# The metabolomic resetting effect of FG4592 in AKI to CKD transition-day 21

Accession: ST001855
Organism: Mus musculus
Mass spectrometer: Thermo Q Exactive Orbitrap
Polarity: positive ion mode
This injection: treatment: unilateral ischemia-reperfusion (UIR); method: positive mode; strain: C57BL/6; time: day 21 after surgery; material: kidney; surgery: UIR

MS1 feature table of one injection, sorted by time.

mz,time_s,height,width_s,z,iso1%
450.8,614,3.7e5,9,-,-
442.3,614,3.4e5,6,-,-
162.1,614,2.3e5,6,-,-
462.3,614,2.1e5,9,-,-
137.1,614,2.1e5,11,-,-
205.1,616,2.0e6,8,1,14
110.5,616,3.3e5,9,-,-
301.2,617,7.4e5,11,1,18
151.1,617,6.2e5,15,-,-
183.1,617,4.4e5,6,-,-
472.8,617,2.3e5,6,-,-
481.3,619,7.9e5,8,-,-
481.8,619,4.8e5,6,-,-
132.1,619,3.4e5,8,-,-
483.8,619,3.2e5,8,-,-
284.3,619,3.0e5,23,-,-
200.0,619,2.9e5,46,-,-
125.1,619,2.1e5,14,-,-
192.0,620,3.6e5,5,-,-
146.1,620,3.6e5,9,-,-
237.2,620,2.7e5,29,-,-
137.1,620,2.2e5,24,-,-
300.1,622,3.2e6,6,-,-
503.3,622,7.8e5,6,-,-
178.1,622,5.2e5,6,-,-
128.1,622,3.6e5,20,-,-
503.8,622,3.2e5,6,-,-
191.1,622,2.4e5,14,-,-
302.1,622,2.2e5,49,-,-
223.2,622,2.2e5,10,-,-
171.1,623,2.0e6,6,-,-
123.1,625,1.0e6,9,-,-
112.0,625,6.3e5,18,-,-
525.3,625,4.2e5,6,-,-
136.1,625,2.3e5,6,-,-
132.1,626,3.2e6,10,1,7
144.1,628,1.1e6,49,-,-
138.1,628,3.1e5,4,-,-
157.1,628,2.7e5,6,-,-
99.5,628,2.3e5,47,-,-
117.1,628,2.2e5,29,-,-
315.1,629,1.5e6,5,-,-
310.2,629,5.1e5,5,-,-
206.1,629,3.1e5,11,-,-
152.1,629,2.4e5,14,-,-
224.1,631,6.9e5,13,-,-
130.1,631,6.3e5,8,-,-
107.1,631,5.7e5,50,-,-
222.2,631,4.8e5,8,-,-
199.2,631,4.8e5,29,-,-
141.1,631,4.1e5,26,-,-
136.1,632,1.0e6,11,-,-
100.1,632,2.5e5,8,-,-
288.2,632,2.0e5,8,-,-
169.1,632,2.0e5,24,-,-
151.1,634,4.7e5,7,1,19
111.1,634,4.5e5,9,-,-
186.2,634,3.6e5,9,-,-
181.0,634,2.2e5,23,-,-
474.3,634,2.1e5,6,-,-
171.1,635,2.7e6,6,-,-
101.1,635,2.0e6,43,-,-
114.1,635,1.7e6,20,-,-
391.3,635,8.5e5,118,-,-
112.0,635,7.2e5,10,-,-
152.0,635,3.0e5,6,-,-
153.1,635,2.2e5,49,-,-
205.1,637,2.1e6,33,1,12
353.2,637,1.7e6,9,-,-
123.1,637,1.3e6,30,-,-
267.1,637,4.8e5,8,-,-
146.1,637,2.9e5,34,-,-
174.1,637,2.8e5,24,-,-
180.1,637,2.2e5,169,-,-
132.1,638,3.2e6,12,-,-
200.1,638,1.3e6,6,-,-
114.1,638,4.6e5,58,-,-
111.1,638,3.7e5,93,-,-
98.1,638,2.9e5,164,-,-
156.1,638,2.3e5,41,-,-
139.1,638,2.1e5,7,-,-
118.1,640,4.0e6,11,-,-
335.2,640,3.8e6,6,1,18
317.2,640,1.9e6,6,-,-
409.2,640,8.0e5,6,1,21
388.3,640,6.8e5,6,-,-
416.3,640,5.0e5,6,-,-
285.1,640,3.0e5,5,-,-
199.2,641,5.3e5,28,-,-
129.1,641,3.6e5,20,-,-
141.1,641,2.9e5,21,-,-
99.1,641,2.6e5,14,-,-
104.1,644,1.3e6,21,-,-
111.1,644,4.2e5,9,-,-
185.1,644,2.5e5,32,-,-
171.1,648,2.2e6,11,-,-
256.3,648,4.1e5,29,1,21
110.5,648,4.1e5,15,-,-
200.2,648,2.5e5,9,-,-
152.1,648,2.3e5,29,-,-
